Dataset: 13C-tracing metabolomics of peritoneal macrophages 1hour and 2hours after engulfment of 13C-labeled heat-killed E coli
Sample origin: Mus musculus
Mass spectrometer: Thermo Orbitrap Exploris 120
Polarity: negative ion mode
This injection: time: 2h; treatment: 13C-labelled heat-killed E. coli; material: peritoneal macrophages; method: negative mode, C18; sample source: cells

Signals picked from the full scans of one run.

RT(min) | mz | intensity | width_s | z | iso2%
2.91 | 753.591 | 5.4e4 | 3 | - | -
2.92 | 343.177 | 2.1e5 | 7 | - | -
2.92 | 499.250 | 2.1e5 | 34 | - | -
2.92 | 71.014 | 1.3e5 | 32 | - | -
2.92 | 178.067 | 1.3e5 | 10 | - | -
2.92 | 762.508 | 1.1e5 | 11 | - | -
2.92 | 75.009 | 1.1e5 | 3 | - | -
2.92 | 837.549 | 1.1e5 | 8 | - | -
2.92 | 746.513 | 8.9e4 | 5 | - | -
2.92 | 710.973 | 8.8e4 | 3 | - | -
2.92 | 798.557 | 7.1e4 | 5 | - | -
2.92 | 407.060 | 6.3e4 | 2 | - | -
2.92 | 698.513 | 4.5e5 | 28 | - | -
2.92 | 134.897 | 2.4e5 | 2 | - | -
2.92 | 681.544 | 1.3e5 | 2 | - | -
2.92 | 701.534 | 1.3e5 | 20 | - | -
2.92 | 341.044 | 1.1e5 | 9 | - | -
2.92 | 91.816 | 1.1e5 | 2 | - | -
2.92 | 439.284 | 1.0e5 | 6 | - | -
2.92 | 281.129 | 8.8e4 | 4 | - | -
2.92 | 91.567 | 6.9e4 | 22 | - | -
2.93 | 331.264 | 2.7e5 | 2 | - | -
2.93 | 802.554 | 1.4e5 | 9 | - | -
2.93 | 439.301 | 1.2e5 | 5 | - | -
2.93 | 125.899 | 1.1e5 | 10 | - | -
2.93 | 242.176 | 9.8e4 | 2 | - | -
2.93 | 546.240 | 7.0e4 | 3 | - | -
2.93 | 133.992 | 6.7e4 | 2 | - | -
2.93 | 197.077 | 6.6e4 | 2 | - | -
2.93 | 445.247 | 1.7e5 | 4 | - | -
2.93 | 615.372 | 6.9e4 | 2 | - | -
2.94 | 752.551 | 3.3e5 | 47 | - | -
2.94 | 389.326 | 3.0e5 | 5 | - | -
2.94 | 365.288 | 1.4e5 | 1 | - | -
2.94 | 396.296 | 9.7e4 | 12 | - | -
2.94 | 824.647 | 9.6e4 | 2 | - | -
2.94 | 336.967 | 7.7e4 | 4 | - | -
2.94 | 90.726 | 6.0e4 | 2 | - | -
2.94 | 365.245 | 2.4e5 | 2 | 1 | -
2.94 | 868.563 | 9.8e4 | 5 | - | -
2.94 | 331.284 | 9.5e4 | 4 | - | -
2.94 | 821.628 | 9.2e4 | 2 | - | -
2.94 | 739.512 | 8.9e4 | 2 | - | -
2.94 | 761.516 | 8.2e4 | 2 | - | -
2.94 | 481.116 | 7.4e4 | 3 | - | -
2.94 | 79.018 | 7.3e4 | 2 | - | -
2.95 | 699.516 | 1.9e5 | 11 | - | -
2.95 | 365.294 | 1.1e5 | 3 | - | -
2.95 | 121.016 | 9.8e4 | 12 | - | -
2.96 | 134.897 | 2.2e5 | 2 | - | -
2.96 | 248.582 | 1.8e5 | 11 | - | -
2.96 | 869.566 | 9.8e4 | 4 | - | -
2.96 | 737.493 | 6.7e4 | 2 | - | -
2.96 | 803.556 | 6.5e4 | 3 | - | -
2.96 | 773.534 | 4.5e5 | 5 | - | -
2.96 | 367.246 | 3.0e5 | 12 | - | -
2.96 | 524.381 | 2.3e5 | 8 | - | -
2.96 | 587.356 | 2.2e5 | 12 | - | -
2.96 | 389.287 | 1.3e5 | 5 | - | -
2.96 | 291.067 | 1.1e5 | 12 | - | -
2.96 | 135.902 | 1.0e5 | 4 | - | -
2.96 | 525.357 | 7.2e4 | 2 | - | -
2.96 | 222.125 | 6.5e4 | 3 | - | -
2.96 | 248.973 | 1.9e5 | 22 | - | -
2.96 | 126.905 | 1.4e5 | 2 | - | -
2.96 | 344.170 | 1.4e5 | 1 | - | -
2.96 | 423.145 | 1.3e5 | 7 | - | -
2.96 | 180.034 | 1.2e5 | 4 | - | -
2.96 | 519.258 | 1.1e5 | 1 | - | -
2.96 | 136.899 | 8.8e4 | 3 | - | -
2.96 | 484.331 | 8.5e4 | 4 | - | -
2.96 | 402.143 | 6.9e4 | 2 | - | -
2.96 | 114.020 | 6.8e4 | 2 | - | -
2.96 | 96.020 | 6.3e4 | 4 | - | -
2.97 | 482.334 | 1.9e5 | 7 | - | -
2.97 | 672.958 | 1.1e5 | 8 | - | -
2.97 | 329.153 | 6.0e4 | 2 | - | -
2.97 | 83.025 | 3.9e5 | 1 | - | -
2.97 | 366.222 | 1.6e5 | 6 | - | -
2.97 | 348.095 | 9.9e4 | 2 | - | -
2.97 | 112.015 | 9.9e4 | 12 | - | -
2.97 | 526.377 | 9.7e4 | 5 | - | -
2.97 | 285.083 | 9.6e4 | 6 | - | -
2.97 | 75.506 | 6.0e4 | 2 | - | -
2.98 | 306.201 | 1.3e5 | 7 | - | -
2.98 | 97.328 | 1.3e5 | 2 | - | -
2.98 | 715.423 | 9.1e4 | 5 | - | -
2.98 | 313.165 | 8.3e4 | 4 | - | -
2.99 | 389.328 | 2.4e5 | 3 | - | -
2.99 | 127.341 | 1.8e5 | 8 | - | -
2.99 | 764.556 | 1.2e5 | 3 | - | -
2.99 | 91.816 | 1.0e5 | 4 | - | -
2.99 | 631.365 | 9.5e4 | 4 | - | -
2.99 | 457.275 | 8.5e4 | 3 | - | -
2.99 | 714.428 | 8.3e4 | 4 | - | -
2.99 | 539.391 | 1.4e5 | 15 | - | -
2.99 | 148.994 | 8.4e4 | 4 | - | -
3.00 | 601.355 | 4.1e5 | 16 | - | -
3.00 | 365.288 | 1.5e5 | 3 | - | -
3.00 | 242.176 | 1.3e5 | 4 | - | -
3.00 | 112.999 | 1.3e5 | 10 | - | -
3.00 | 565.245 | 1.2e5 | 7 | - | -
3.00 | 874.490 | 1.1e5 | 4 | - | -
3.00 | 741.541 | 1.1e5 | 2 | - | -
3.00 | 669.299 | 1.0e5 | 3 | - | -
3.00 | 746.513 | 1.0e5 | 2 | - | -
3.00 | 393.278 | 9.8e4 | 9 | - | -
3.00 | 307.195 | 9.6e4 | 8 | - | -
3.00 | 718.530 | 9.2e4 | 2 | - | -
3.00 | 822.559 | 8.7e4 | 3 | - | -
3.00 | 147.019 | 8.2e4 | 3 | - | -
3.00 | 458.261 | 1.4e5 | 11 | - | -
3.00 | 844.606 | 1.1e5 | 6 | - | -
3.00 | 768.512 | 9.3e4 | 5 | - | -
3.00 | 819.595 | 9.2e4 | 1 | - | -
3.00 | 493.188 | 8.3e4 | 3 | - | -
3.00 | 187.098 | 7.5e4 | 3 | - | -
3.00 | 700.989 | 1.2e5 | 4 | - | -
3.00 | 144.041 | 1.1e5 | 16 | - | -
3.00 | 529.297 | 8.4e4 | 2 | - | -
3.00 | 383.257 | 8.0e4 | 5 | - | -
3.01 | 123.902 | 3.1e5 | 38 | - | -
3.01 | 125.900 | 1.4e5 | 3 | - | -
3.01 | 680.477 | 1.2e5 | 5 | - | -
3.01 | 338.237 | 1.0e5 | 4 | - | -
3.01 | 829.572 | 1.1e5 | 2 | - | -
3.01 | 845.545 | 8.9e4 | 5 | - | -
3.01 | 591.342 | 7.4e4 | 3 | - | -
3.01 | 423.252 | 6.7e4 | 2 | - | -
3.02 | 313.192 | 2.4e5 | 2 | - | -
3.02 | 289.070 | 2.1e5 | 3 | - | -
3.02 | 160.868 | 1.2e5 | 8 | - | -
3.02 | 710.471 | 9.3e4 | 6 | - | -
3.02 | 65.059 | 5.4e5 | 3 | - | -
3.02 | 509.337 | 4.4e5 | 19 | - | -
3.02 | 561.438 | 3.7e5 | 4 | 1 | -
3.02 | 433.167 | 3.7e5 | 4 | - | -
3.02 | 659.379 | 3.5e5 | 41 | - | -
3.02 | 495.318 | 3.4e5 | 3 | - | -
3.02 | 509.394 | 1.6e5 | 2 | - | -
3.02 | 479.118 | 1.6e5 | 11 | - | -
3.02 | 65.170 | 1.6e5 | 2 | - | -
3.02 | 445.256 | 1.1e5 | 6 | - | -
3.02 | 443.269 | 1.1e5 | 5 | - | -
3.02 | 349.073 | 1.1e5 | 5 | - | -
3.02 | 705.575 | 1.0e5 | 13 | - | -
3.02 | 737.492 | 9.7e4 | 4 | - | -
3.02 | 663.506 | 8.2e4 | 2 | - | -
3.02 | 168.989 | 7.4e4 | 2 | - | -
3.02 | 899.602 | 7.3e4 | 3 | - | -
3.02 | 392.283 | 7.1e4 | 3 | - | -
3.03 | 301.239 | 2.5e5 | 2 | - | -
3.03 | 344.170 | 2.4e5 | 4 | - | -
3.03 | 127.341 | 1.6e5 | 2 | - | -
3.03 | 374.132 | 1.4e5 | 2 | - | -
3.03 | 161.914 | 1.2e5 | 6 | - | -
3.03 | 957.800 | 1.1e5 | 2 | - | -
3.03 | 65.482 | 8.5e4 | 8 | - | -
3.03 | 546.240 | 8.2e4 | 2 | - | -
3.03 | 483.328 | 2.9e5 | 25 | - | -
3.03 | 509.342 | 2.4e5 | 3 | - | -
3.03 | 315.254 | 1.5e5 | 8 | - | -
3.03 | 402.142 | 1.1e5 | 5 | - | -
3.03 | 575.482 | 1.0e5 | 5 | - | -
3.04 | 753.552 | 1.3e5 | 5 | - | -
3.04 | 353.031 | 1.1e5 | 5 | - | -
3.04 | 588.528 | 7.8e4 | 2 | - | -
3.04 | 138.890 | 2.2e5 | 7 | - | -
3.04 | 736.989 | 8.4e4 | 1 | - | -
3.05 | 726.544 | 1.2e5 | 10 | - | -
3.05 | 133.992 | 8.1e4 | 3 | - | -
3.05 | 688.546 | 8.1e4 | 4 | - | -
3.05 | 846.637 | 9.0e4 | 3 | - | -
3.05 | 820.541 | 8.7e4 | 4 | - | -
3.05 | 747.518 | 7.9e4 | 7 | - | -
3.05 | 341.168 | 1.4e5 | 4 | - | -
3.05 | 255.088 | 1.4e5 | 3 | - | -
3.05 | 771.534 | 9.1e4 | 5 | - | -
3.06 | 187.098 | 1.1e5 | 11 | - | -
3.06 | 336.966 | 1.1e5 | 2 | - | -
3.06 | 715.423 | 1.0e5 | 14 | - | -
3.06 | 305.216 | 7.6e4 | 2 | - | -
3.06 | 629.368 | 2.0e5 | 5 | - | -
3.06 | 661.377 | 1.9e5 | 2 | - | -
3.06 | 127.341 | 1.8e5 | 3 | - | -
3.06 | 602.358 | 1.6e5 | 4 | - | -
3.06 | 839.564 | 1.4e5 | 4 | - | -
3.06 | 509.394 | 1.4e5 | 2 | - | -
3.06 | 648.308 | 1.4e5 | 4 | - | -
3.06 | 846.560 | 1.3e5 | 6 | 1 | -
3.06 | 583.399 | 1.3e5 | 3 | - | -
3.06 | 734.435 | 1.0e5 | 14 | - | -
3.06 | 538.397 | 9.0e4 | 8 | - | -
3.06 | 667.314 | 8.6e4 | 3 | - | -
3.06 | 375.286 | 8.6e4 | 4 | - | -
3.06 | 768.512 | 8.5e4 | 5 | - | -
3.06 | 278.188 | 8.2e4 | 2 | - | -
3.06 | 582.403 | 7.6e4 | 3 | - | -
3.07 | 317.225 | 5.4e5 | 2 | 1 | 34
3.07 | 365.280 | 5.4e5 | 3 | - | -
3.07 | 712.484 | 2.8e5 | 3 | - | -
3.07 | 389.292 | 2.5e5 | 5 | - | -
3.07 | 509.342 | 2.5e5 | 4 | - | -
3.07 | 365.245 | 2.4e5 | 5 | - | -
3.07 | 365.289 | 1.8e5 | 8 | - | -
3.07 | 523.341 | 1.5e5 | 5 | - | -
3.07 | 365.237 | 1.5e5 | 3 | - | -
3.07 | 518.281 | 1.4e5 | 2 | - | -
3.07 | 700.486 | 1.3e5 | 5 | - | -
3.07 | 513.303 | 9.7e4 | 7 | - | -
3.07 | 764.557 | 9.5e4 | 4 | - | -
3.07 | 168.989 | 9.1e4 | 5 | - | -
3.07 | 804.570 | 8.8e4 | 5 | - | -
3.07 | 83.394 | 8.5e4 | 43 | - | -
3.07 | 592.336 | 8.2e4 | 3 | - | -
3.07 | 341.137 | 7.0e4 | 2 | - | -
3.07 | 118.970 | 5.5e4 | 2 | - | -
3.07 | 514.358 | 4.6e5 | 48 | - | -
3.07 | 755.641 | 1.6e5 | 2 | - | -
3.07 | 844.543 | 1.5e5 | 3 | - | -
3.07 | 826.558 | 1.3e5 | 14 | - | -
3.07 | 411.288 | 1.2e5 | 30 | - | -
3.07 | 803.557 | 1.1e5 | 3 | - | -
3.07 | 529.297 | 8.7e4 | 2 | - | -
3.07 | 178.913 | 5.6e4 | 1 | - | -
3.08 | 103.040 | 9.0e4 | 3 | - | -
3.08 | 115.040 | 6.9e4 | 3 | - | -
3.08 | 377.237 | 2.8e5 | 2 | - | -
3.08 | 822.559 | 1.4e5 | 5 | - | -
3.08 | 91.816 | 1.1e5 | 1 | - | -
3.08 | 151.874 | 1.1e5 | 2 | - | -
3.08 | 481.115 | 1.0e5 | 1 | - | -
3.08 | 687.579 | 1.0e5 | 4 | - | -
3.08 | 714.428 | 9.5e4 | 5 | - | -
3.08 | 343.164 | 8.1e4 | 3 | - | -
3.08 | 101.024 | 6.9e4 | 3 | - | -
3.09 | 177.913 | 4.6e5 | 27 | - | -
3.09 | 83.025 | 3.1e5 | 2 | - | -
3.09 | 389.292 | 2.2e5 | 4 | - | -
3.09 | 125.900 | 1.1e5 | 12 | - | -
3.09 | 509.323 | 9.5e4 | 2 | - | -
3.09 | 501.248 | 9.2e4 | 3 | - | -
3.09 | 493.188 | 9.1e4 | 2 | - | -
3.09 | 547.235 | 8.8e4 | 6 | - | -
3.09 | 65.482 | 6.4e4 | 3 | - | -
3.09 | 84.009 | 5.0e5 | 9 | - | -
3.09 | 146.997 | 2.3e5 | 3 | - | -
3.09 | 154.869 | 2.1e5 | 5 | - | -
3.09 | 402.143 | 1.5e5 | 5 | - | -
3.09 | 277.057 | 7.8e4 | 5 | - | -
3.09 | 850.492 | 6.9e4 | 2 | - | -
3.09 | 370.270 | 6.8e4 | 1 | - | -
3.09 | 611.329 | 5.3e4 | 5 | - | -
3.09 | 850.469 | 1.0e5 | 3 | - | -
3.09 | 779.578 | 9.6e4 | 6 | - | -
3.09 | 845.546 | 9.2e4 | 5 | - | -
3.09 | 538.397 | 9.1e4 | 4 | - | -
3.09 | 710.471 | 8.1e4 | 1 | - | -
3.09 | 650.520 | 8.0e4 | 2 | - | -
3.09 | 657.458 | 7.9e4 | 5 | - | -
3.10 | 681.545 | 1.9e5 | 5 | - | -
3.10 | 511.334 | 1.7e5 | 4 | - | -
3.10 | 167.837 | 1.2e5 | 7 | - | -
3.10 | 868.563 | 9.6e4 | 4 | - | -
3.10 | 65.014 | 7.7e4 | 6 | - | -
3.10 | 790.538 | 7.3e4 | 5 | - | -
3.10 | 341.138 | 5.7e4 | 2 | - | -
3.10 | 80.002 | 1.4e5 | 6 | - | -
3.10 | 631.365 | 1.0e5 | 2 | - | -
3.10 | 533.420 | 8.0e4 | 2 | - | -
3.11 | 351.231 | 1.4e5 | 29 | - | -
3.11 | 718.531 | 1.2e5 | 9 | - | -
3.11 | 591.342 | 1.0e5 | 3 | - | -
3.11 | 240.077 | 9.2e4 | 2 | - | -
3.11 | 536.406 | 1.4e5 | 4 | - | -
3.11 | 745.558 | 1.2e5 | 4 | - | -
3.11 | 91.816 | 1.0e5 | 4 | - | -
3.11 | 700.988 | 9.2e4 | 4 | - | -
3.11 | 97.328 | 9.0e4 | 2 | - | -
3.11 | 199.007 | 8.9e4 | 7 | - | -
3.11 | 134.865 | 7.2e4 | 2 | - | -
3.11 | 630.370 | 6.2e4 | 2 | - | -
3.12 | 509.394 | 1.3e5 | 2 | - | -
3.12 | 127.841 | 9.2e4 | 46 | - | -
3.12 | 842.628 | 8.5e4 | 2 | - | -
3.12 | 275.059 | 8.5e4 | 5 | - | -
3.12 | 407.266 | 6.6e4 | 2 | - | -
3.12 | 345.174 | 1.1e5 | 41 | - | -
3.12 | 445.256 | 9.9e4 | 3 | - | -
3.12 | 311.981 | 9.8e4 | 4 | - | -
3.12 | 493.188 | 9.0e4 | 5 | - | -
3.12 | 349.073 | 7.8e4 | 2 | - | -
3.12 | 390.297 | 7.0e4 | 2 | - | -
3.13 | 868.606 | 9.1e4 | 3 | - | -
3.13 | 484.331 | 9.0e4 | 3 | - | -
3.13 | 284.268 | 9.8e4 | 9 | - | -
3.13 | 819.594 | 8.2e4 | 5 | - | -
3.13 | 145.027 | 8.1e4 | 3 | - | -
3.13 | 411.234 | 7.7e4 | 3 | - | -
3.13 | 618.485 | 5.7e4 | 2 | - | -
3.14 | 365.280 | 5.3e5 | 7 | - | -
3.14 | 509.381 | 3.8e5 | 5 | - | -
3.14 | 681.551 | 3.3e5 | 10 | - | -
3.14 | 127.341 | 1.8e5 | 5 | - | -
3.14 | 525.357 | 1.2e5 | 11 | - | -
3.14 | 75.009 | 1.1e5 | 8 | - | -
3.14 | 509.401 | 9.3e4 | 3 | - | -
3.14 | 307.264 | 8.9e4 | 1 | - | -
3.14 | 202.076 | 7.5e4 | 2 | - | -
3.14 | 666.318 | 6.8e4 | 1 | - | -
3.14 | 148.994 | 6.6e4 | 2 | - | -
3.14 | 398.258 | 6.5e4 | 2 | - | -
3.14 | 369.268 | 5.6e5 | 3 | - | -
3.14 | 741.541 | 1.3e5 | 5 | - | -
3.14 | 850.469 | 7.3e4 | 3 | - | -
3.14 | 127.592 | 5.8e4 | 2 | - | -
3.14 | 686.468 | 1.2e5 | 3 | - | -
3.14 | 129.056 | 6.9e4 | 4 | - | -
3.14 | 662.378 | 5.6e4 | 4 | - | -
3.15 | 710.473 | 8.0e4 | 2 | - | -
3.15 | 410.294 | 6.5e4 | 3 | - | -
3.15 | 402.142 | 1.3e5 | 5 | - | -
3.15 | 573.323 | 1.2e5 | 4 | - | -
3.15 | 180.034 | 1.0e5 | 9 | - | -
3.15 | 453.271 | 8.8e4 | 5 | - | -
3.15 | 419.169 | 8.1e4 | 6 | - | -
3.16 | 511.340 | 1.8e5 | 4 | - | -
3.16 | 112.015 | 8.0e4 | 5 | - | -
3.16 | 509.328 | 1.6e5 | 2 | - | -
3.16 | 309.174 | 1.4e5 | 7 | - | -
3.16 | 740.517 | 1.3e5 | 6 | - | -
3.16 | 687.578 | 1.2e5 | 2 | - | -
3.16 | 255.088 | 1.1e5 | 3 | - | -
3.16 | 89.024 | 1.0e5 | 10 | - | -
3.16 | 349.073 | 9.6e4 | 2 | - | -
3.16 | 547.235 | 9.3e4 | 4 | - | -
3.16 | 803.556 | 8.1e4 | 3 | - | -
3.16 | 769.515 | 7.7e4 | 2 | - | -
3.16 | 850.492 | 7.7e4 | 3 | - | -
3.16 | 353.032 | 7.5e4 | 4 | - | -
3.16 | 651.515 | 6.9e4 | 4 | - | -
3.17 | 83.025 | 3.8e5 | 1 | - | -
3.17 | 844.644 | 1.5e5 | 6 | - | -
3.17 | 97.328 | 1.0e5 | 2 | - | -
3.17 | 348.093 | 9.8e4 | 6 | - | -
3.17 | 445.256 | 7.9e4 | 2 | - | -
3.17 | 822.580 | 7.5e4 | 2 | - | -
3.17 | 327.180 | 9.0e4 | 4 | - | -
3.17 | 445.248 | 8.7e4 | 8 | - | -
3.17 | 489.265 | 7.2e4 | 2 | - | -
3.17 | 791.403 | 7.0e4 | 2 | - | -
3.18 | 588.359 | 8.1e4 | 3 | - | -
3.18 | 365.300 | 7.6e4 | 6 | - | -
3.18 | 844.542 | 1.7e5 | 10 | - | -
3.18 | 583.398 | 1.3e5 | 8 | - | -
3.18 | 868.563 | 1.1e5 | 5 | - | -
3.18 | 764.557 | 9.9e4 | 4 | - | -
3.18 | 468.290 | 6.9e4 | 3 | - | -
3.18 | 804.570 | 6.1e4 | 5 | - | -
3.18 | 435.164 | 1.5e5 | 5 | - | -
3.18 | 121.030 | 1.3e5 | 11 | - | -
3.18 | 91.816 | 1.1e5 | 4 | - | -
3.18 | 381.240 | 8.8e4 | 3 | - | -
3.19 | 369.268 | 5.7e5 | 6 | - | -
3.19 | 844.564 | 3.9e5 | 22 | - | -
3.19 | 389.292 | 2.3e5 | 6 | - | -
3.19 | 269.249 | 2.3e5 | 4 | - | -
3.19 | 127.341 | 1.7e5 | 2 | - | -
3.19 | 511.334 | 1.6e5 | 5 | - | -
3.19 | 745.559 | 1.0e5 | 4 | - | -
3.19 | 867.595 | 8.3e4 | 6 | - | -
3.19 | 509.337 | 3.6e5 | 31 | - | -
3.19 | 345.168 | 3.2e5 | 45 | - | -
3.19 | 367.246 | 2.7e5 | 5 | - | -
3.19 | 645.131 | 1.2e5 | 1 | - | -
3.19 | 134.891 | 1.0e5 | 3 | - | -
3.19 | 121.016 | 8.9e4 | 8 | - | -
3.19 | 343.165 | 8.8e4 | 3 | - | -
3.19 | 847.562 | 5.9e4 | 2 | - | -
3.20 | 202.970 | 1.6e5 | 22 | - | -
3.20 | 160.868 | 1.1e5 | 15 | - | -
3.20 | 839.563 | 1.0e5 | 7 | - | -
3.20 | 115.004 | 5.5e4 | 2 | - | -
3.20 | 396.296 | 1.1e5 | 3 | - | -
3.20 | 657.455 | 1.0e5 | 5 | - | -
3.20 | 275.059 | 7.6e4 | 2 | - | -
3.20 | 812.543 | 6.8e4 | 3 | - | -
3.21 | 367.273 | 2.4e5 | 4 | - | -
3.21 | 724.485 | 1.7e5 | 6 | - | -
3.21 | 713.493 | 1.2e5 | 10 | - | -
3.21 | 313.165 | 1.1e5 | 6 | - | -
3.21 | 790.539 | 1.0e5 | 1 | - | -
3.21 | 513.303 | 9.9e4 | 5 | - | -
3.21 | 349.073 | 9.3e4 | 4 | - | -
3.21 | 631.366 | 8.7e4 | 2 | - | -
3.21 | 866.465 | 8.3e4 | 2 | - | -
3.21 | 714.428 | 7.3e4 | 4 | - | -
3.21 | 537.394 | 2.4e5 | 11 | - | -
3.21 | 704.569 | 2.1e5 | 13 | - | -
3.21 | 687.543 | 1.6e5 | 2 | - | -
